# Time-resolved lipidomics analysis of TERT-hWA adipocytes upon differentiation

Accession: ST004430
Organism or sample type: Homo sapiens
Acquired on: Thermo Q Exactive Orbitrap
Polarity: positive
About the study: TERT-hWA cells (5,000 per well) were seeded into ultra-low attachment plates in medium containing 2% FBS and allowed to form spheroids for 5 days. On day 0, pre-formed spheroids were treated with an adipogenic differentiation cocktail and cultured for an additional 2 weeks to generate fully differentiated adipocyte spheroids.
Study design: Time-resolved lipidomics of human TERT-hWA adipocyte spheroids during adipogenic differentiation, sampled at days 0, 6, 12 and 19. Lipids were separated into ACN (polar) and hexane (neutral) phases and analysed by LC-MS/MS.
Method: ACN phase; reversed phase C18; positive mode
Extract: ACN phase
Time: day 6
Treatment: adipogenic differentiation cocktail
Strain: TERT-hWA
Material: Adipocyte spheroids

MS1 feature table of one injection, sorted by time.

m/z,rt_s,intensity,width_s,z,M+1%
352.306,126,1.1e5,16,-,-
331.226,126,7.2e4,13,-,-
766.532,126,6.5e4,11,-,-
414.868,126,4.1e4,214,-,-
439.151,126,3.3e4,13,-,-
335.279,126,3.3e4,13,-,-
491.113,126,2.7e4,11,-,-
577.385,126,2.0e4,13,-,-
386.327,126,2.0e4,21,-,-
722.506,129,1.4e5,13,-,-
305.269,129,1.4e5,16,-,-
468.309,129,8.8e4,16,-,-
371.163,129,6.8e4,19,-,-
340.285,129,3.5e4,80,-,-
290.135,129,2.2e4,64,-,-
401.233,132,1.6e5,8,-,-
383.222,132,1.2e5,8,-,-
418.259,132,1.2e5,8,-,-
367.210,132,7.7e4,11,-,-
362.866,132,4.8e4,131,-,-
514.377,132,3.4e4,51,2,89
292.257,132,3.2e4,27,-,-
283.890,132,2.1e4,62,-,-
374.269,134,1.5e5,11,-,-
329.211,134,1.5e5,11,-,-
390.285,134,1.1e5,13,-,-
297.083,134,1.1e5,11,-,-
362.254,134,7.0e4,19,-,-
466.374,134,5.4e4,11,-,-
253.216,134,5.2e4,22,-,-
356.243,134,3.7e4,19,-,-
298.274,134,3.4e4,56,-,-
338.232,134,3.4e4,11,-,-
267.159,134,3.2e4,45,-,-
294.192,134,1.9e4,46,-,-
261.243,137,1.3e5,16,-,-
422.348,137,1.2e5,14,-,-
258.279,137,1.0e5,16,-,-
278.269,137,7.5e4,22,-,-
526.294,137,6.9e4,11,-,-
492.364,137,4.1e4,35,-,-
340.248,137,3.7e4,19,-,-
378.839,137,3.7e4,177,-,-
323.190,137,1.9e4,30,-,-
388.269,137,1.7e4,16,-,-
376.285,140,1.3e5,16,-,-
808.542,140,1.0e5,11,-,-
452.278,140,9.9e4,19,-,-
313.216,140,5.6e4,11,-,-
542.427,140,4.7e4,19,-,-
300.822,140,2.6e4,102,-,-
364.306,140,2.3e4,67,-,-
292.212,140,2.1e4,53,-,-
260.150,140,1.9e4,27,-,-
378.322,142,1.5e5,11,-,-
507.370,142,9.7e4,11,-,-
350.291,142,7.9e4,11,-,-
420.260,142,5.2e4,16,-,-
310.851,142,3.6e4,139,-,-
536.391,142,3.5e4,32,-,-
318.166,142,2.6e4,102,-,-
550.844,142,2.5e4,96,-,-
485.357,145,1.3e5,16,-,-
764.516,145,1.2e5,11,-,-
306.852,145,1.1e5,278,-,-
318.264,145,6.9e4,16,-,-
258.243,145,5.1e4,16,-,-
628.463,145,4.8e4,11,-,-
498.401,145,4.6e4,13,-,-
394.296,145,4.2e4,19,-,-
372.348,145,2.9e4,22,-,-
720.490,148,9.2e4,13,-,-
429.319,148,8.8e4,11,-,-
530.406,148,8.0e4,11,-,-
356.910,148,7.7e4,300,-,-
536.166,148,4.5e4,137,-,-
454.375,148,4.3e4,13,-,-
334.295,148,3.7e4,35,-,-
294.878,148,3.2e4,110,-,-
790.589,148,3.0e4,35,-,-
492.866,148,2.9e4,24,-,-
323.221,148,2.8e4,11,-,-
430.854,148,2.4e4,80,-,-
481.357,148,2.3e4,51,-,-
268.155,148,1.9e4,22,-,-
314.233,148,1.8e4,11,-,-
441.331,150,1.5e5,11,-,-
418.295,150,8.7e4,13,-,-
584.438,150,6.5e4,11,-,-
470.351,150,4.4e4,38,-,-
358.368,150,4.2e4,11,-,-
498.827,150,3.9e4,249,-,-
293.248,150,2.2e4,19,-,-
284.870,153,1.3e5,254,-,-
820.600,153,1.3e5,16,-,-
309.204,153,7.4e4,11,-,-
342.300,153,6.6e4,230,-,-
520.341,153,5.3e4,22,-,-
336.290,153,4.7e4,30,-,-
410.348,153,4.1e4,30,-,-
412.306,153,4.0e4,30,-,-
324.290,153,2.7e4,22,-,-
360.238,153,2.5e4,72,-,-
308.207,153,2.3e4,102,-,-
432.838,153,2.0e4,54,-,-
540.412,156,9.9e4,11,-,-
376.343,156,8.6e4,13,-,-
368.280,156,6.8e4,16,-,-
397.294,156,6.6e4,11,-,-
340.249,156,6.4e4,16,-,-
356.389,156,6.1e4,19,-,-
514.815,156,2.5e4,75,-,-
528.310,159,1.2e5,11,-,-
341.267,159,4.7e4,11,-,-
366.322,159,4.1e4,46,-,-
311.221,159,3.2e4,21,-,-
496.385,161,1.1e5,14,-,-
380.280,161,9.8e4,14,-,-
375.251,161,4.6e4,11,-,-
285.243,161,2.6e4,40,-,-
251.128,161,2.2e4,75,-,-
326.269,164,1.5e5,13,-,-
354.301,164,1.5e5,13,-,-
352.248,164,5.7e4,11,-,-
448.338,164,3.4e4,35,-,-
560.417,164,2.8e4,11,-,-
276.262,164,2.8e4,13,-,-
644.832,164,2.6e4,43,-,-
366.807,164,2.4e4,112,-,-
554.785,164,2.3e4,37,-,-
422.769,164,2.0e4,24,-,-
452.358,167,1.3e5,13,1,27
440.870,167,8.4e4,340,-,-
424.897,167,6.3e4,300,-,-
298.347,167,4.6e4,137,-,-
363.930,167,2.4e4,40,-,-
296.863,167,2.0e4,13,-,-
516.389,169,4.6e4,13,-,-
629.370,169,2.0e4,46,-,-
304.895,172,1.3e5,292,-,-
452.338,172,1.1e5,163,-,-
515.384,172,5.4e4,13,-,-
508.342,172,3.6e4,11,-,-
472.364,172,3.4e4,19,-,-
582.802,172,1.8e4,22,-,-
418.353,175,4.9e4,11,-,-
395.277,175,4.6e4,11,-,-
436.364,175,3.4e4,11,-,-
619.445,177,7.8e4,24,1,35
378.301,177,5.3e4,21,-,-
380.199,177,4.0e4,96,-,-
746.563,177,3.4e4,75,-,-
446.826,177,3.4e4,139,-,-
364.176,177,2.8e4,24,-,-
428.338,177,2.8e4,13,-,-
321.241,177,2.5e4,29,-,-
336.238,177,2.3e4,64,-,-
284.222,177,2.1e4,29,-,-
271.227,177,1.9e4,29,-,-
564.814,177,1.7e4,32,-,-
388.270,180,8.3e4,11,-,-
422.348,180,4.0e4,35,-,-
285.064,180,3.2e4,145,-,-
566.814,180,2.9e4,171,-,-
350.268,180,1.8e4,16,-,-
399.359,183,1.2e5,11,-,-
648.424,183,8.3e4,27,1,35
372.348,183,2.3e4,24,-,-
622.773,183,2.1e4,27,-,-
430.317,185,1.3e5,8,-,-
392.337,185,5.4e4,19,-,-
659.514,185,3.7e4,99,-,-
428.374,185,3.4e4,51,-,-
352.233,185,2.7e4,88,-,-
708.821,185,2.2e4,37,-,-
314.233,185,2.0e4,27,-,-
360.208,185,1.9e4,56,-,-
328.321,188,9.6e4,99,-,-
287.155,188,2.6e4,75,-,-
313.214,188,2.5e4,56,-,-
400.168,188,2.3e4,13,-,-
266.196,188,1.9e4,48,-,-
301.293,188,1.8e4,16,-,-
372.882,191,9.6e4,268,-,-
401.232,191,6.0e4,13,-,-
634.801,191,2.5e4,62,-,-
376.191,193,8.9e4,13,-,-
482.856,193,3.3e4,233,-,-
366.264,193,2.4e4,21,-,-
406.245,193,2.4e4,54,-,-
329.245,196,1.5e5,8,-,-
399.395,196,1.5e5,19,-,-
376.319,196,1.4e5,13,-,-
336.326,196,1.1e5,13,-,-
371.102,196,1.0e5,8,-,-
445.121,196,9.9e4,8,-,-
571.462,196,8.7e4,91,-,-
297.082,196,8.4e4,11,-,-
320.280,196,7.5e4,13,-,-
348.311,196,5.9e4,21,-,-
